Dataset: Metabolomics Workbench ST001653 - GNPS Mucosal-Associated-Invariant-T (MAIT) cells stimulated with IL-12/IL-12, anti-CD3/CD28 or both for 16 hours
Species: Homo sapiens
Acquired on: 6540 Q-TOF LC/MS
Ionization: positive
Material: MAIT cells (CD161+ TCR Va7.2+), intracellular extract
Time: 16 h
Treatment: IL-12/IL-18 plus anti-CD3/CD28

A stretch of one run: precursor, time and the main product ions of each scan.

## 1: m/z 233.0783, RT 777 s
|| mass/charge || INTENSITY % ||
|| 62.9812 || 38.4 ||
|| 67.0550 || 34.0 ||
|| 82.9953 || 56.4 ||
|| 84.9603 || 100.0 ||
|| 85.0052 || 3.1 ||
|| 112.9650 || 16.0 ||
|| 159.1522 || 6.2 ||
|| 162.9051 || 20.0 ||
|| 173.1168 || 45.9 ||
|| 183.9798 || 20.1 ||
|| 186.1855 || 46.2 ||
|| 213.0586 || 22.7 ||

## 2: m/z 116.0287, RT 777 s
|| mass/charge || INTENSITY % ||
|| 60.9860 || 100.0 ||
|| 61.0099 || 8.3 ||
|| 61.0204 || 4.2 ||
|| 70.0657 || 73.4 ||
|| 70.1041 || 5.0 ||
|| 75.0018 || 56.3 ||

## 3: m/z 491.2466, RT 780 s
|| mass/charge || INTENSITY % ||
|| 87.0930 || 3.3 ||
|| 133.0855 || 9.0 ||
|| 220.9342 || 7.4 ||
|| 236.0925 || 8.0 ||
|| 273.1175 || 5.4 ||
|| 280.9143 || 2.4 ||
|| 281.0197 || 8.1 ||
|| 300.1786 || 2.7 ||
|| 344.8762 || 6.7 ||
|| 373.2003 || 8.8 ||
|| 400.0816 || 6.3 ||
|| 416.1883 || 11.6 ||
|| 433.1833 || 2.4 ||
|| 445.2386 || 2.3 ||
|| 467.7345 || 7.7 ||
|| 473.2111 || 4.5 ||
|| 474.1105 || 4.2 ||
|| 491.2461 || 100.0 ||

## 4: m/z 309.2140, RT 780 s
|| mass/charge || INTENSITY % ||
|| 112.9697 || 57.2 ||
|| 120.9535 || 40.7 ||
|| 121.0611 || 40.8 ||
|| 124.9932 || 29.5 ||
|| 126.0519 || 54.1 ||
|| 127.1091 || 69.0 ||
|| 147.0794 || 37.6 ||
|| 179.1270 || 41.7 ||
|| 184.1698 || 67.9 ||
|| 206.1502 || 88.2 ||
|| 232.8975 || 59.5 ||
|| 236.1683 || 39.0 ||
|| 251.2079 || 100.0 ||
|| 253.2108 || 64.1 ||
|| 277.1361 || 25.7 ||
|| 279.1194 || 62.0 ||
|| 279.1510 || 95.0 ||
|| 291.1558 || 32.9 ||

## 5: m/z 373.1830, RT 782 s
|| mass/charge || INTENSITY % ||
|| 81.0704 || 2.8 ||
|| 123.0408 || 2.9 ||
|| 123.9518 || 1.2 ||
|| 204.9783 || 2.5 ||
|| 222.0499 || 3.7 ||
|| 231.7609 || 0.8 ||
|| 249.1465 || 9.2 ||
|| 249.1978 || 0.7 ||
|| 250.1660 || 5.4 ||
|| 250.2310 || 0.6 ||
|| 287.8075 || 1.0 ||
|| 296.1699 || 3.9 ||
|| 296.2151 || 0.5 ||
|| 297.9174 || 2.1 ||
|| 315.1494 || 6.9 ||
|| 356.1980 || 2.3 ||
|| 373.1839 || 100.0 ||

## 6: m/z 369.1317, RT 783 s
|| mass/charge || INTENSITY % ||
|| 74.9308 || 34.6 ||
|| 89.0576 || 70.0 ||
|| 123.0392 || 52.8 ||
|| 141.0185 || 68.7 ||
|| 155.0798 || 40.1 ||
|| 187.0701 || 62.8 ||
|| 191.0456 || 33.6 ||
|| 195.0945 || 77.8 ||
|| 204.1076 || 40.1 ||
|| 233.8625 || 76.8 ||
|| 256.9791 || 47.6 ||
|| 267.9006 || 45.8 ||
|| 271.9335 || 45.8 ||
|| 276.9269 || 72.2 ||
|| 292.1885 || 37.5 ||
|| 337.1591 || 59.3 ||
|| 345.0498 || 46.9 ||
|| 369.1272 || 100.0 ||

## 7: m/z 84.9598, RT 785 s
|| mass/charge || INTENSITY % ||
|| 65.0371 || 66.6 ||
|| 65.0632 || 7.7 ||
|| 84.9575 || 100.0 ||

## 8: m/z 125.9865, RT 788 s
|| mass/charge || INTENSITY % ||
|| 67.0514 || 5.3 ||
|| 84.9607 || 100.0 ||
|| 85.0632 || 8.7 ||
|| 87.0900 || 10.9 ||
|| 99.0110 || 5.0 ||

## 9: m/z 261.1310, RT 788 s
|| mass/charge || INTENSITY % ||
|| 105.0691 || 3.5 ||
|| 113.8830 || 10.2 ||
|| 119.0825 || 10.8 ||
|| 133.1024 || 14.3 ||
|| 156.8893 || 5.9 ||
|| 156.9182 || 1.1 ||
|| 200.1994 || 13.7 ||
|| 200.2567 || 1.0 ||
|| 261.1315 || 100.0 ||

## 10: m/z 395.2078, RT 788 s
|| mass/charge || INTENSITY % ||
|| 84.0443 || 28.4 ||
|| 89.0574 || 51.9 ||
|| 109.1002 || 42.0 ||
|| 137.0926 || 18.8 ||
|| 209.1374 || 21.5 ||
|| 215.1493 || 39.0 ||
|| 261.1257 || 30.2 ||
|| 284.7927 || 37.7 ||
|| 307.1525 || 76.9 ||
|| 309.1671 || 18.1 ||
|| 352.1802 || 17.8 ||
|| 352.2104 || 26.7 ||
|| 360.8835 || 22.0 ||
|| 361.0028 || 39.0 ||
|| 363.1712 || 30.7 ||
|| 377.1874 || 24.7 ||
|| 379.1397 || 18.0 ||
|| 395.2034 || 100.0 ||

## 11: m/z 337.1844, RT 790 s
|| mass/charge || INTENSITY % ||
|| 84.9587 || 56.6 ||
|| 136.9202 || 46.3 ||
|| 139.0292 || 33.6 ||
|| 163.0740 || 38.5 ||
|| 164.9301 || 58.6 ||
|| 173.1158 || 27.2 ||
|| 185.1317 || 75.5 ||
|| 209.8482 || 68.1 ||
|| 217.0801 || 33.5 ||
|| 220.1656 || 28.2 ||
|| 220.8785 || 48.9 ||
|| 228.0626 || 35.1 ||
|| 249.1437 || 59.2 ||
|| 250.0970 || 100.0 ||
|| 266.1404 || 70.4 ||
|| 279.1544 || 48.5 ||
|| 293.1755 || 33.8 ||
|| 302.8456 || 77.6 ||

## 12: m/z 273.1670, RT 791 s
|| mass/charge || INTENSITY % ||
|| 76.9966 || 100.0 ||
|| 77.0358 || 51.3 ||
|| 77.0557 || 9.1 ||
|| 95.0835 || 12.4 ||
|| 99.0430 || 57.4 ||
|| 99.0640 || 7.0 ||
|| 99.0834 || 5.2 ||
|| 105.0228 || 8.5 ||
|| 136.0481 || 54.2 ||
|| 136.1001 || 4.7 ||
|| 141.0089 || 7.0 ||
|| 145.0195 || 39.2 ||
|| 147.9498 || 17.5 ||
|| 192.9400 || 17.5 ||
|| 209.0849 || 66.9 ||
|| 209.1272 || 5.7 ||
|| 235.1537 || 47.2 ||
|| 273.1645 || 50.0 ||

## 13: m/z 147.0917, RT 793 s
|| mass/charge || INTENSITY % ||
|| 64.9262 || 55.8 ||
|| 65.0388 || 53.3 ||
|| 65.0724 || 3.4 ||
|| 67.9357 || 21.8 ||
|| 67.9520 || 4.9 ||
|| 77.0402 || 82.8 ||
|| 79.0528 || 36.9 ||
|| 85.0245 || 2.8 ||
|| 94.0735 || 49.4 ||
|| 102.9514 || 20.4 ||
|| 105.9540 || 15.2 ||
|| 106.0718 || 34.0 ||
|| 106.0997 || 4.3 ||
|| 116.9737 || 61.8 ||
|| 117.0216 || 3.5 ||
|| 120.0542 || 31.5 ||
|| 147.0936 || 100.0 ||

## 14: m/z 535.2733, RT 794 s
|| mass/charge || INTENSITY % ||
|| 128.9500 || 5.0 ||
|| 265.9637 || 3.1 ||
|| 293.1290 || 10.4 ||
|| 296.1400 || 6.8 ||
|| 384.9060 || 5.1 ||
|| 389.3147 || 2.1 ||
|| 422.8627 || 2.9 ||
|| 431.3324 || 2.8 ||
|| 445.7285 || 4.2 ||
|| 452.7840 || 3.9 ||
|| 452.8276 || 5.9 ||
|| 454.3898 || 5.2 ||
|| 475.1981 || 2.5 ||
|| 501.6946 || 9.9 ||
|| 505.2365 || 5.3 ||
|| 517.0405 || 6.2 ||
|| 518.1932 || 4.4 ||
|| 535.2701 || 100.0 ||

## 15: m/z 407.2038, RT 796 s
|| mass/charge || INTENSITY % ||
|| 73.0658 || 13.9 ||
|| 90.9767 || 17.3 ||
|| 95.0477 || 15.5 ||
|| 145.0494 || 23.3 ||
|| 179.0652 || 29.8 ||
|| 201.1097 || 20.8 ||
|| 207.0586 || 18.2 ||
|| 245.9169 || 27.2 ||
|| 290.8813 || 21.4 ||
|| 313.1664 || 13.1 ||
|| 318.1875 || 16.7 ||
|| 335.2206 || 13.7 ||
|| 350.0255 || 17.2 ||
|| 360.1370 || 30.8 ||
|| 389.1681 || 17.1 ||
|| 389.1907 || 14.2 ||
|| 391.2073 || 19.0 ||
|| 407.2068 || 100.0 ||

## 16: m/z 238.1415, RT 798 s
|| mass/charge || INTENSITY % ||
|| 60.0786 || 40.6 ||
|| 95.0869 || 5.8 ||
|| 101.1410 || 3.3 ||
|| 113.0951 || 100.0 ||
|| 113.1348 || 8.6 ||
|| 123.0794 || 72.4 ||
|| 125.0923 || 25.4 ||
|| 125.9619 || 5.1 ||
|| 126.1525 || 13.0 ||
|| 153.0195 || 65.8 ||
|| 153.0620 || 6.2 ||
|| 153.0728 || 5.4 ||
|| 157.0634 || 10.9 ||
|| 189.1223 || 15.9 ||
|| 193.8593 || 6.5 ||
|| 198.9408 || 39.8 ||
|| 206.1582 || 9.5 ||
|| 227.2687 || 3.4 ||

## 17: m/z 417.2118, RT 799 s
|| mass/charge || INTENSITY % ||
|| 69.0332 || 3.8 ||
|| 82.9440 || 3.1 ||
|| 89.0587 || 10.4 ||
|| 183.0309 || 2.1 ||
|| 219.0566 || 2.0 ||
|| 223.0931 || 2.3 ||
|| 237.0370 || 4.2 ||
|| 268.7838 || 2.2 ||
|| 273.1108 || 5.3 ||
|| 282.9001 || 2.1 ||
|| 299.1440 || 3.3 ||
|| 305.1599 || 3.9 ||
|| 314.1719 || 3.0 ||
|| 328.8054 || 3.8 ||
|| 337.0768 || 3.8 ||
|| 342.8145 || 4.9 ||
|| 382.8497 || 2.5 ||
|| 417.2094 || 100.0 ||

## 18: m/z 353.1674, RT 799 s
|| mass/charge || INTENSITY % ||
|| 68.0486 || 53.1 ||
|| 69.0449 || 37.9 ||
|| 90.9748 || 33.1 ||
|| 116.0693 || 100.0 ||
|| 123.0398 || 41.1 ||
|| 141.1002 || 23.3 ||
|| 154.9648 || 33.9 ||
|| 167.1044 || 32.2 ||
|| 174.0983 || 38.6 ||
|| 181.0812 || 32.1 ||
|| 199.0658 || 23.3 ||
|| 223.0923 || 39.0 ||
|| 234.0716 || 23.9 ||
|| 266.1691 || 28.6 ||
|| 267.1186 || 26.5 ||
|| 279.1572 || 22.8 ||
|| 323.1800 || 59.6 ||
|| 335.1828 || 34.6 ||

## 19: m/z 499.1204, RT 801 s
|| mass/charge || INTENSITY % ||
|| 72.0794 || 2.3 ||
|| 85.9971 || 5.3 ||
|| 90.9768 || 2.6 ||
|| 149.0232 || 12.2 ||
|| 164.1076 || 4.1 ||
|| 168.9652 || 1.9 ||
|| 169.0452 || 2.8 ||
|| 181.1576 || 2.0 ||
|| 206.0533 || 3.7 ||
|| 208.9351 || 3.4 ||
|| 267.0904 || 6.9 ||
|| 268.0908 || 6.4 ||
|| 289.0663 || 2.1 ||
|| 327.1335 || 2.3 ||
|| 329.8269 || 1.6 ||
|| 406.7405 || 1.8 ||
|| 443.1069 || 2.3 ||
|| 499.1201 || 100.0 ||

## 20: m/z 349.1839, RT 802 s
|| mass/charge || INTENSITY % ||
|| 75.0265 || 5.1 ||
|| 109.1004 || 14.1 ||
|| 133.0988 || 12.2 ||
|| 157.1065 || 8.3 ||
|| 161.8671 || 14.7 ||
|| 235.8718 || 5.5 ||
|| 251.1252 || 6.5 ||
|| 254.8293 || 6.8 ||
|| 259.1255 || 11.3 ||
|| 275.1626 || 18.9 ||
|| 277.1287 || 9.1 ||
|| 277.8505 || 4.8 ||
|| 287.1550 || 10.0 ||
|| 291.1499 || 7.7 ||
|| 317.1362 || 7.9 ||
|| 334.1635 || 11.1 ||
|| 345.1614 || 10.3 ||
|| 349.1824 || 100.0 ||

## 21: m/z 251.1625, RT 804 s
|| mass/charge || INTENSITY % ||
|| 79.0535 || 41.2 ||
|| 79.0880 || 4.4 ||
|| 83.9757 || 38.4 ||
|| 84.0042 || 5.1 ||
|| 84.9042 || 9.4 ||
|| 95.0878 || 68.0 ||
|| 123.0393 || 46.2 ||
|| 148.8865 || 51.7 ||
|| 149.0954 || 72.9 ||
|| 177.0935 || 43.1 ||
|| 177.1256 || 61.9 ||
|| 193.0693 || 42.4 ||
|| 193.1960 || 9.5 ||
|| 206.0377 || 64.8 ||
|| 234.1130 || 100.0 ||
|| 234.1803 || 3.2 ||
|| 251.1590 || 54.7 ||

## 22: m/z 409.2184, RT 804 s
|| mass/charge || INTENSITY % ||
|| 60.0525 || 39.8 ||
|| 80.0502 || 64.1 ||
|| 90.9769 || 93.5 ||
|| 91.0524 || 62.0 ||
|| 115.0415 || 37.5 ||
|| 165.0502 || 95.7 ||
|| 172.0164 || 65.9 ||
|| 197.1258 || 52.2 ||
|| 201.1116 || 94.7 ||
|| 219.0950 || 38.0 ||
|| 221.0754 || 41.7 ||
|| 252.8894 || 68.4 ||
|| 288.1188 || 73.4 ||
|| 322.1288 || 60.5 ||
|| 349.1632 || 100.0 ||
|| 364.2055 || 38.7 ||
|| 391.1989 || 50.9 ||
|| 393.2200 || 57.7 ||

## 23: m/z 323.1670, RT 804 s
|| mass/charge || INTENSITY % ||
|| 84.0822 || 100.0 ||
|| 86.0972 || 79.7 ||
|| 111.0037 || 56.8 ||
|| 123.0415 || 24.4 ||
|| 138.0955 || 31.0 ||
|| 192.0668 || 52.3 ||
|| 209.0775 || 65.4 ||
|| 210.1644 || 31.3 ||
|| 236.1377 || 55.8 ||
|| 247.1322 || 54.4 ||
|| 265.0527 || 36.6 ||
|| 275.1202 || 44.7 ||
|| 278.0970 || 47.4 ||
|| 281.2236 || 27.9 ||
|| 293.1339 || 39.6 ||
|| 293.1731 || 28.3 ||
|| 300.8073 || 47.0 ||
|| 306.8361 || 39.6 ||

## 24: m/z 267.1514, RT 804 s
|| mass/charge || INTENSITY % ||
|| 66.0460 || 30.3 ||
|| 66.0717 || 3.9 ||
|| 67.0173 || 20.1 ||
|| 81.0714 || 34.2 ||
|| 105.0680 || 63.0 ||
|| 110.0842 || 15.1 ||
|| 123.0816 || 79.6 ||
|| 125.0931 || 47.4 ||
|| 131.1527 || 20.0 ||
|| 131.1721 || 5.6 ||
|| 176.2259 || 7.4 ||
|| 195.0610 || 62.4 ||
|| 209.1135 || 100.0 ||
|| 209.1864 || 5.0 ||
|| 215.8710 || 9.4 ||
|| 216.0335 || 16.0 ||
|| 231.1381 || 43.3 ||
|| 249.1104 || 19.9 ||

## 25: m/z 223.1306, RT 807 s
|| mass/charge || INTENSITY % ||
|| 84.9616 || 64.9 ||
|| 90.9747 || 52.3 ||
|| 93.9747 || 32.0 ||
|| 97.9476 || 100.0 ||
|| 115.0515 || 21.9 ||
|| 125.0560 || 44.3 ||
|| 137.9663 || 46.7 ||
|| 142.9323 || 50.9 ||
|| 149.0233 || 30.0 ||
|| 150.0265 || 15.9 ||
|| 153.9205 || 17.7 ||
|| 156.8909 || 15.2 ||
|| 163.9946 || 32.6 ||
|| 165.0787 || 33.4 ||
|| 169.1017 || 34.2 ||
|| 170.0806 || 26.7 ||
|| 171.0096 || 43.6 ||
|| 191.1013 || 19.0 ||

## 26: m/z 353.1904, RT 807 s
|| mass/charge || INTENSITY % ||
|| 66.0887 || 23.2 ||
|| 80.1020 || 8.2 ||
|| 83.0479 || 88.0 ||
|| 96.9229 || 78.4 ||
|| 123.1152 || 51.6 ||
|| 154.0244 || 10.9 ||
|| 215.0604 || 28.7 ||
|| 221.0754 || 32.0 ||
|| 224.1272 || 33.5 ||
|| 237.1071 || 100.0 ||
|| 243.8300 || 9.8 ||
|| 273.1199 || 9.7 ||
|| 278.1069 || 52.1 ||
|| 300.1250 || 8.8 ||
|| 308.7873 || 18.0 ||
|| 324.2847 || 7.6 ||
|| 340.7917 || 11.6 ||
|| 353.1929 || 56.4 ||

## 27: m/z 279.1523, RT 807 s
|| mass/charge || INTENSITY % ||
|| 80.9481 || 100.0 ||
|| 80.9939 || 3.4 ||
|| 81.0690 || 55.3 ||
|| 81.1060 || 3.8 ||
|| 111.0465 || 64.8 ||
|| 111.0679 || 14.8 ||
|| 111.0844 || 5.2 ||
|| 117.0678 || 29.7 ||
|| 134.9212 || 8.0 ||
|| 147.0827 || 72.9 ||
|| 147.1386 || 3.3 ||
|| 193.0812 || 22.8 ||
|| 201.8847 || 10.2 ||
|| 232.9099 || 9.6 ||
|| 244.9688 || 50.7 ||
|| 263.7273 || 9.8 ||
|| 264.2185 || 6.6 ||
|| 279.1537 || 27.6 ||

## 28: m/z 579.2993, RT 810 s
|| mass/charge || INTENSITY % ||
|| 242.9246 || 3.3 ||
|| 283.1465 || 5.0 ||
|| 351.0424 || 5.1 ||
|| 412.0452 || 6.4 ||
|| 425.8646 || 5.9 ||
|| 432.8790 || 4.1 ||
|| 434.8419 || 11.1 ||
|| 446.7303 || 3.8 ||
|| 447.1684 || 3.9 ||
|| 457.2515 || 9.8 ||
|| 464.8035 || 7.3 ||
|| 480.7368 || 8.0 ||
|| 497.0197 || 8.1 ||
|| 512.2510 || 12.8 ||
|| 532.7970 || 3.3 ||
|| 542.3672 || 3.4 ||
|| 573.2792 || 3.8 ||
|| 579.2982 || 100.0 ||

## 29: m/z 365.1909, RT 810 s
|| mass/charge || INTENSITY % ||
|| 80.9472 || 49.9 ||
|| 129.0933 || 64.6 ||
|| 137.0550 || 30.9 ||
|| 150.8914 || 42.6 ||
|| 183.8826 || 41.4 ||
|| 198.9379 || 83.8 ||
|| 220.8795 || 31.6 ||
|| 241.0704 || 30.8 ||
|| 253.1026 || 26.9 ||
|| 262.1358 || 28.4 ||
|| 303.8042 || 40.6 ||
|| 316.2958 || 29.6 ||
|| 321.1219 || 36.2 ||
|| 322.1239 || 100.0 ||
|| 322.2106 || 21.5 ||
|| 329.1662 || 53.5 ||
|| 335.3733 || 21.0 ||
|| 354.1732 || 35.1 ||

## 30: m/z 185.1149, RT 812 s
|| mass/charge || INTENSITY % ||
|| 67.0522 || 9.4 ||
|| 73.0271 || 6.2 ||
|| 74.0955 || 69.8 ||
|| 79.0555 || 24.1 ||
|| 84.9443 || 3.9 ||
|| 84.9582 || 14.3 ||
|| 84.9669 || 7.0 ||
|| 91.0066 || 39.4 ||
|| 97.0907 || 4.5 ||
|| 98.9639 || 14.4 ||
|| 99.9674 || 20.6 ||
|| 104.9555 || 20.8 ||
|| 106.9728 || 20.9 ||
|| 130.1589 || 100.0 ||
|| 185.1133 || 14.6 ||

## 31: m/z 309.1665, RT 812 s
|| mass/charge || INTENSITY % ||
|| 105.0697 || 20.5 ||
|| 147.0473 || 15.1 ||
|| 165.0490 || 3.8 ||
|| 179.1056 || 13.9 ||
|| 181.0823 || 15.2 ||
|| 203.1028 || 5.9 ||
|| 210.0672 || 7.2 ||
|| 234.9090 || 9.5 ||
|| 237.1103 || 18.2 ||
|| 242.0405 || 4.6 ||
|| 254.9257 || 4.1 ||
|| 265.2324 || 6.1 ||
|| 269.0765 || 9.7 ||
|| 279.1445 || 4.1 ||
|| 280.1574 || 5.7 ||
|| 293.1664 || 13.4 ||
|| 294.8860 || 6.7 ||
|| 309.1665 || 100.0 ||

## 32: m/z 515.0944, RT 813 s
|| mass/charge || INTENSITY % ||
|| 72.0822 || 19.6 ||
|| 89.0591 || 31.3 ||
|| 114.8918 || 21.8 ||
|| 231.0478 || 10.7 ||
|| 288.8118 || 9.2 ||
|| 315.1303 || 10.4 ||
|| 386.8632 || 16.7 ||
|| 433.9832 || 14.0 ||
|| 439.0851 || 13.7 ||
|| 440.1230 || 9.8 ||
|| 441.0124 || 14.1 ||
|| 454.7085 || 20.2 ||
|| 469.1673 || 14.6 ||
|| 472.7524 || 12.8 ||
|| 480.7410 || 11.9 ||
|| 481.7502 || 14.0 ||
|| 498.2736 || 12.6 ||
|| 515.0928 || 100.0 ||

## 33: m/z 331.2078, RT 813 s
|| mass/charge || INTENSITY % ||
|| 74.0954 || 1.5 ||
|| 136.9329 || 8.4 ||
|| 177.0876 || 6.1 ||
|| 214.9147 || 11.5 ||
|| 214.9569 || 0.8 ||
|| 231.8158 || 4.8 ||
|| 244.0245 || 0.9 ||
|| 253.8047 || 0.8 ||
|| 260.9578 || 1.5 ||
|| 272.1199 || 9.8 ||
|| 273.1663 || 10.7 ||
|| 301.1342 || 7.1 ||
|| 313.3649 || 4.7 ||
|| 313.8311 || 1.5 ||
|| 315.3276 || 0.8 ||
|| 316.3084 || 9.1 ||
|| 316.3447 || 1.9 ||
|| 331.2076 || 100.0 ||

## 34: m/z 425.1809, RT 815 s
|| mass/charge || INTENSITY % ||
|| 83.0472 || 6.0 ||
|| 123.0418 || 8.2 ||
|| 151.0365 || 24.6 ||
|| 165.0880 || 8.6 ||
|| 178.0549 || 4.8 ||
|| 179.0664 || 6.9 ||
|| 202.1063 || 7.7 ||
|| 239.1214 || 4.8 ||
|| 293.1364 || 4.6 ||
|| 307.1439 || 5.6 ||
|| 309.1676 || 11.0 ||
|| 348.8288 || 7.8 ||
|| 351.1194 || 6.6 ||
|| 356.8417 || 6.2 ||
|| 393.2260 || 7.0 ||
|| 408.2325 || 5.0 ||
|| 410.7585 || 12.5 ||
|| 425.1781 || 100.0 ||

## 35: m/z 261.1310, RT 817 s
|| mass/charge || INTENSITY % ||
|| 62.9787 || 1.2 ||
|| 69.0692 || 13.1 ||
|| 69.0917 || 1.1 ||
|| 81.0000 || 1.3 ||
|| 81.0087 || 0.6 ||
|| 84.9593 || 5.7 ||
|| 85.1060 || 1.6 ||
|| 122.1290 || 2.0 ||
|| 133.1027 || 7.6 ||
|| 174.9341 || 10.2 ||
|| 174.9619 || 1.2 ||
|| 205.0492 || 5.4 ||
|| 208.9475 || 0.9 ||
|| 215.8641 || 4.8 ||
|| 221.9828 || 9.6 ||
|| 222.0174 || 1.6 ||
|| 261.1323 || 100.0 ||

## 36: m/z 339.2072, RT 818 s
|| mass/charge || INTENSITY % ||
|| 80.9993 || 22.2 ||
|| 82.9445 || 83.7 ||
|| 120.0819 || 25.2 ||
|| 125.0211 || 58.1 ||
|| 136.8786 || 36.2 ||
|| 148.9252 || 52.5 ||
|| 178.1300 || 88.7 ||
|| 207.8842 || 35.9 ||
|| 210.0497 || 80.2 ||
|| 210.0830 || 86.1 ||
|| 211.0939 || 39.3 ||
|| 228.1579 || 100.0 ||
|| 236.9787 || 41.4 ||
|| 261.2589 || 34.6 ||
|| 275.1621 || 21.1 ||
|| 284.8661 || 60.0 ||
|| 291.0671 || 46.2 ||
|| 292.1665 || 32.1 ||

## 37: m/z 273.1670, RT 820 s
|| mass/charge || INTENSITY % ||
|| 60.0562 || 8.1 ||
|| 74.0624 || 7.7 ||
|| 122.0946 || 18.9 ||
|| 122.1402 || 1.3 ||
|| 132.1021 || 4.1 ||
|| 139.0416 || 14.1 ||
|| 139.0747 || 1.6 ||
|| 154.1578 || 7.7 ||
|| 155.9842 || 12.3 ||
|| 157.8957 || 7.7 ||
|| 162.0576 || 22.0 ||
|| 162.1197 || 1.6 ||
|| 184.9259 || 6.9 ||
|| 188.1636 || 9.4 ||
|| 201.8879 || 1.4 ||
|| 258.2432 || 24.1 ||
|| 258.3257 || 1.0 ||
|| 273.1674 || 100.0 ||

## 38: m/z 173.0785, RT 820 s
|| mass/charge || INTENSITY % ||
|| 63.9567 || 6.3 ||
|| 72.9383 || 14.6 ||
|| 92.9014 || 29.7 ||
|| 95.0603 || 33.5 ||
|| 96.9593 || 16.4 ||
|| 97.9689 || 15.6 ||
|| 100.9313 || 100.0 ||
|| 100.9636 || 13.5 ||
|| 100.9845 || 5.5 ||
|| 104.0053 || 89.4 ||
|| 104.0375 || 8.8 ||
|| 120.9709 || 51.9 ||
|| 131.0843 || 21.0 ||
|| 141.0713 || 28.7 ||

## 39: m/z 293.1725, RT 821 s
|| mass/charge || INTENSITY % ||
|| 74.0606 || 17.9 ||
|| 75.0626 || 51.7 ||
|| 84.9571 || 83.3 ||
|| 90.9763 || 19.2 ||
|| 99.0417 || 70.9 ||
|| 114.0884 || 40.4 ||
|| 133.0315 || 83.4 ||
|| 133.0648 || 6.2 ||
|| 133.0838 || 5.9 ||
|| 133.9799 || 56.8 ||
|| 136.9804 || 8.1 ||
|| 162.0914 || 100.0 ||
|| 162.1463 || 6.6 ||
|| 193.0852 || 55.8 ||
|| 209.0838 || 42.2 ||
|| 260.0255 || 22.6 ||
|| 265.1819 || 32.9 ||
|| 293.1685 || 62.8 ||

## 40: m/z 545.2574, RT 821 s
|| mass/charge || INTENSITY % ||
|| 87.0452 || 10.5 ||
|| 140.1429 || 8.4 ||
|| 212.1405 || 3.6 ||
|| 220.9363 || 16.8 ||
|| 302.0140 || 5.8 ||
|| 324.8385 || 12.1 ||
|| 343.1150 || 5.9 ||
|| 373.8797 || 8.9 ||
|| 389.2306 || 10.8 ||
|| 437.0161 || 8.8 ||
|| 452.1856 || 4.8 ||
|| 494.2652 || 14.1 ||
|| 499.1877 || 6.7 ||
|| 503.1267 || 3.6 ||
|| 508.7457 || 5.6 ||
|| 526.2680 || 13.2 ||
|| 535.3303 || 14.4 ||
|| 545.2558 || 100.0 ||

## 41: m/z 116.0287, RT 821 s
|| mass/charge || INTENSITY % ||
|| 62.9826 || 71.8 ||
|| 73.0269 || 49.8 ||
|| 82.9553 || 27.1 ||
|| 105.0698 || 100.0 ||

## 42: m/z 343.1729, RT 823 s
|| mass/charge || INTENSITY % ||
|| 82.9436 || 7.8 ||
|| 97.0630 || 17.5 ||
|| 120.0442 || 7.2 ||
|| 123.0787 || 3.7 ||
|| 141.1454 || 3.3 ||
|| 175.0543 || 2.1 ||
|| 179.1029 || 8.2 ||
|| 212.0215 || 3.1 ||
|| 229.1139 || 7.3 ||
|| 244.1323 || 2.3 ||
|| 257.1667 || 4.0 ||
|| 271.1508 || 10.2 ||
|| 272.7878 || 3.7 ||
|| 273.1615 || 3.9 ||
|| 290.8438 || 5.1 ||
|| 299.2014 || 2.5 ||
|| 328.2784 || 2.3 ||
|| 343.1735 || 100.0 ||

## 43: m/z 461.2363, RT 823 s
|| mass/charge || INTENSITY % ||
|| 102.0889 || 4.8 ||
|| 133.0862 || 10.0 ||
|| 134.0861 || 4.1 ||
|| 157.1650 || 5.1 ||
|| 195.0671 || 2.3 ||
|| 221.1273 || 4.5 ||
|| 240.9127 || 3.3 ||
|| 257.0753 || 8.1 ||
|| 335.1787 || 2.8 ||
|| 348.0298 || 2.3 ||
|| 349.0234 || 2.9 ||
|| 351.1154 || 2.9 ||
|| 396.1091 || 3.4 ||
|| 402.7095 || 5.4 ||
|| 416.2231 || 2.4 ||
|| 435.1839 || 8.2 ||
|| 443.2999 || 2.5 ||
|| 461.2352 || 100.0 ||

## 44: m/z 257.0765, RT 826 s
|| mass/charge || INTENSITY % ||
|| 62.9285 || 29.8 ||
|| 69.0680 || 40.8 ||
|| 70.0647 || 51.5 ||
|| 71.0485 || 30.1 ||
|| 96.0910 || 20.3 ||
|| 105.9986 || 48.7 ||
|| 107.9729 || 29.3 ||
|| 123.0818 || 56.3 ||
|| 123.8795 || 29.2 ||
|| 140.9838 || 30.0 ||
|| 171.9332 || 50.5 ||
|| 176.9903 || 40.4 ||
|| 198.0498 || 45.6 ||
|| 198.2241 || 27.1 ||
|| 213.0842 || 29.7 ||
|| 241.8475 || 24.0 ||
|| 242.2463 || 42.0 ||
|| 257.0754 || 100.0 ||

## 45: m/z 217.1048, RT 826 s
|| mass/charge || INTENSITY % ||
|| 63.0625 || 78.2 ||
|| 64.0092 || 42.0 ||
|| 70.9463 || 22.6 ||
|| 82.9454 || 11.5 ||
|| 83.1074 || 12.6 ||
|| 84.0511 || 25.0 ||
|| 96.9597 || 33.9 ||
|| 101.0595 || 57.5 ||
|| 101.1025 || 5.9 ||
|| 113.9618 || 5.1 ||
|| 114.1462 || 10.1 ||
|| 115.0056 || 100.0 ||
|| 116.9420 || 35.6 ||
|| 132.9954 || 39.7 ||
|| 143.0300 || 40.7 ||
|| 175.1375 || 20.9 ||
|| 199.9337 || 66.4 ||
|| 199.9899 || 4.5 ||

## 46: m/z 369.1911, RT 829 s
|| mass/charge || INTENSITY % ||
|| 82.9440 || 36.4 ||
|| 90.9762 || 26.0 ||
|| 96.0775 || 45.8 ||
|| 96.9217 || 58.7 ||
|| 158.1041 || 73.4 ||
|| 171.1388 || 24.8 ||
|| 183.1027 || 35.6 ||
|| 189.0421 || 89.3 ||
|| 190.9792 || 40.0 ||
|| 196.8939 || 39.1 ||
|| 237.1057 || 38.8 ||
|| 238.1078 || 33.7 ||
|| 245.1348 || 34.7 ||
|| 276.8424 || 47.6 ||
|| 277.1035 || 26.2 ||
|| 295.1545 || 100.0 ||
|| 298.1979 || 28.0 ||
|| 326.0958 || 22.7 ||

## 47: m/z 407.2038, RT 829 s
|| mass/charge || INTENSITY % ||
|| 69.0434 || 11.0 ||
|| 90.9787 || 26.3 ||
|| 138.0642 || 13.2 ||
|| 180.0766 || 6.7 ||
|| 184.1329 || 10.8 ||
|| 209.1157 || 13.5 ||
|| 282.0679 || 9.3 ||
|| 286.2701 || 12.6 ||
|| 291.1537 || 12.0 ||
|| 325.0543 || 15.1 ||
|| 339.2040 || 10.2 ||
|| 340.1175 || 5.4 ||
|| 362.2230 || 6.3 ||
|| 362.9465 || 13.3 ||
|| 391.1905 || 9.0 ||
|| 391.2420 || 8.6 ||
|| 392.2094 || 29.9 ||
|| 407.2032 || 100.0 ||

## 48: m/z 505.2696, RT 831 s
|| mass/charge || INTENSITY % ||
|| 67.0148 || 1.9 ||
|| 89.0594 || 15.6 ||
|| 123.1149 || 3.0 ||
|| 133.0850 || 4.3 ||
|| 144.0734 || 2.4 ||
|| 165.0506 || 2.7 ||
|| 177.1115 || 4.0 ||
|| 181.1332 || 2.0 ||
|| 200.0914 || 2.5 ||
|| 242.0774 || 1.9 ||
|| 248.0819 || 5.1 ||
|| 275.1330 || 3.4 ||
|| 293.1270 || 1.7 ||
|| 398.8477 || 3.3 ||
|| 401.7900 || 1.3 ||
|| 414.0691 || 1.3 ||
|| 481.2624 || 1.2 ||
|| 505.2623 || 100.0 ||

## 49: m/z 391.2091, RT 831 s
|| mass/charge || INTENSITY % ||
|| 89.0586 || 8.5 ||
|| 112.0209 || 14.8 ||
|| 146.0267 || 10.6 ||
|| 221.0828 || 7.8 ||
|| 222.9771 || 9.5 ||
|| 236.1354 || 17.6 ||
|| 244.8976 || 15.2 ||
|| 246.8921 || 20.8 ||
|| 257.0754 || 12.4 ||
|| 279.1490 || 27.6 ||
|| 289.1324 || 18.9 ||
|| 294.0255 || 22.8 ||
|| 319.1433 || 8.1 ||
|| 329.1588 || 9.0 ||
|| 336.1210 || 27.5 ||
|| 347.1794 || 23.8 ||
|| 361.1657 || 14.3 ||
|| 391.2106 || 100.0 ||

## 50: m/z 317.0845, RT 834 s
|| mass/charge || INTENSITY % ||
|| 70.0297 || 13.5 ||
|| 81.0685 || 19.1 ||
|| 84.0807 || 12.1 ||
|| 100.0823 || 27.3 ||
|| 101.0943 || 54.5 ||
|| 110.0273 || 22.0 ||
|| 119.0885 || 23.9 ||
|| 122.0767 || 10.6 ||
|| 124.0443 || 34.1 ||
|| 124.0720 || 31.0 ||
|| 132.1010 || 32.9 ||
|| 147.1011 || 23.4 ||
|| 162.0597 || 20.1 ||
|| 166.0907 || 100.0 ||
|| 167.0904 || 13.5 ||
|| 182.9497 || 14.1 ||
|| 272.2128 || 35.5 ||
|| 299.1487 || 9.7 ||

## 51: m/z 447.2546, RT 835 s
|| mass/charge || INTENSITY % ||
|| 70.0650 || 7.3 ||
|| 80.9476 || 12.3 ||
|| 163.1099 || 18.6 ||
|| 189.0499 || 9.0 ||
|| 202.1049 || 15.6 ||
|| 220.9302 || 6.5 ||
|| 235.1772 || 8.7 ||
|| 267.1177 || 12.3 ||
|| 283.0382 || 8.6 ||
|| 333.1335 || 5.2 ||
|| 340.0600 || 23.4 ||
|| 357.0013 || 7.8 ||
|| 389.1276 || 11.2 ||
|| 398.9996 || 7.8 ||
|| 401.9736 || 10.9 ||
|| 405.1885 || 10.9 ||
|| 405.2226 || 7.0 ||
|| 447.2545 || 100.0 ||

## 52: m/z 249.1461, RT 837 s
|| mass/charge || INTENSITY % ||
|| 82.0665 || 78.9 ||
|| 85.9614 || 100.0 ||
|| 85.9903 || 5.9 ||
|| 86.0153 || 6.6 ||
|| 105.0697 || 64.1 ||
|| 110.0667 || 52.4 ||
|| 113.0872 || 23.5 ||
|| 115.0763 || 37.1 ||
|| 134.0340 || 47.4 ||
|| 137.0044 || 24.3 ||
|| 142.8518 || 14.2 ||
|| 171.9797 || 15.9 ||
|| 193.0659 || 39.4 ||
|| 208.1377 || 36.6 ||
|| 249.1453 || 54.4 ||

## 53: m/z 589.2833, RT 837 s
|| mass/charge || INTENSITY % ||
|| 105.0553 || 9.1 ||
|| 178.9755 || 4.4 ||
|| 216.1282 || 6.6 ||
|| 262.1029 || 4.1 ||
|| 316.8604 || 6.1 ||
|| 324.8940 || 7.6 ||
|| 377.1263 || 12.3 ||
|| 388.9967 || 8.2 ||
|| 452.8575 || 18.1 ||
|| 480.2884 || 16.3 ||
|| 497.7798 || 4.6 ||
|| 504.1729 || 5.5 ||
|| 542.7895 || 5.3 ||
|| 552.9369 || 12.8 ||
|| 559.3049 || 4.1 ||
|| 572.3014 || 6.0 ||
|| 574.5878 || 4.5 ||
|| 589.2826 || 100.0 ||

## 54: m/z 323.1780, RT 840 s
|| mass/charge || INTENSITY % ||
|| 86.0960 || 86.9 ||
|| 91.0552 || 38.3 ||
|| 96.9219 || 31.6 ||
|| 103.0283 || 18.6 ||
|| 123.0788 || 28.0 ||
|| 126.0636 || 23.9 ||
|| 145.0160 || 10.9 ||
|| 225.0718 || 15.0 ||
|| 233.0637 || 20.5 ||
|| 233.1615 || 36.6 ||
|| 241.0680 || 25.4 ||
|| 246.1158 || 11.7 ||
|| 249.1466 || 38.5 ||
|| 251.1595 || 100.0 ||
|| 266.8806 || 71.2 ||
|| 274.2613 || 13.9 ||
|| 276.1587 || 28.9 ||
|| 293.2627 || 21.4 ||

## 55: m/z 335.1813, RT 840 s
|| mass/charge || INTENSITY % ||
|| 65.0396 || 85.6 ||
|| 80.9482 || 60.4 ||
|| 116.0699 || 74.8 ||
|| 124.0431 || 53.1 ||
|| 127.0057 || 68.3 ||
|| 128.0593 || 73.0 ||
|| 138.0559 || 100.0 ||
|| 143.9063 || 57.9 ||
|| 148.0557 || 60.2 ||
|| 166.0888 || 38.5 ||
|| 177.0881 || 30.1 ||
|| 238.1115 || 34.8 ||
|| 243.1460 || 40.5 ||
|| 263.1565 || 42.1 ||
|| 271.8549 || 30.4 ||
|| 319.1846 || 54.4 ||
|| 320.1862 || 62.4 ||
|| 335.1852 || 34.2 ||

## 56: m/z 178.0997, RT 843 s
|| mass/charge || INTENSITY % ||
|| 66.0403 || 64.3 ||
|| 66.0564 || 11.4 ||
|| 85.0513 || 26.7 ||
|| 98.0945 || 80.7 ||
|| 98.1262 || 5.1 ||
|| 98.9376 || 64.0 ||
|| 118.9229 || 36.5 ||
|| 120.9150 || 23.1 ||
|| 123.0785 || 71.4 ||
|| 123.1137 || 9.7 ||
|| 125.0946 || 100.0 ||
|| 139.0403 || 7.5 ||
|| 148.8065 || 8.1 ||

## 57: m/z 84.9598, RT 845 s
|| mass/charge || INTENSITY % ||
|| 60.4034 || 10.8 ||
|| 69.6655 || 5.3 ||
|| 79.9438 || 100.0 ||

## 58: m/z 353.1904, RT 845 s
|| mass/charge || INTENSITY % ||
|| 64.9773 || 27.4 ||
|| 70.8846 || 13.0 ||
|| 90.9783 || 63.7 ||
|| 95.0852 || 74.1 ||
|| 121.9985 || 11.2 ||
|| 138.0624 || 67.6 ||
|| 151.0418 || 24.9 ||
|| 152.9984 || 23.0 ||
|| 217.8645 || 23.0 ||
|| 237.1090 || 43.0 ||
|| 265.1056 || 35.5 ||
|| 270.0523 || 32.4 ||
|| 275.2080 || 100.0 ||
|| 292.1697 || 27.5 ||
|| 294.8923 || 13.0 ||
|| 319.1855 || 20.1 ||
|| 335.1772 || 26.6 ||
|| 353.1880 || 12.3 ||

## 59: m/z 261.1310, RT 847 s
|| mass/charge || INTENSITY % ||
|| 84.0890 || 30.1 ||
|| 88.0140 || 15.0 ||
|| 88.0504 || 1.4 ||
|| 88.0928 || 1.6 ||
|| 170.1232 || 2.5 ||
|| 170.1958 || 3.8 ||
|| 179.9446 || 1.4 ||
|| 204.8922 || 16.6 ||
|| 223.0728 || 17.0 ||
|| 245.0980 || 6.0 ||
|| 261.1299 || 100.0 ||

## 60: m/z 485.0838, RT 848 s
|| mass/charge || INTENSITY % ||
|| 108.0523 || 71.2 ||
|| 111.0814 || 74.3 ||
|| 133.0856 || 100.0 ||
|| 169.1219 || 82.6 ||
|| 187.1321 || 67.0 ||
|| 263.1066 || 32.1 ||
|| 300.1495 || 39.5 ||
|| 319.6904 || 57.2 ||
|| 350.8935 || 33.6 ||
|| 365.2238 || 84.8 ||
|| 369.2041 || 37.5 ||
|| 428.2019 || 32.2 ||
|| 429.2105 || 59.9 ||
|| 435.4323 || 90.1 ||
|| 455.1664 || 36.1 ||
|| 464.7372 || 60.0 ||
|| 469.0969 || 40.0 ||
|| 485.0819 || 90.6 ||
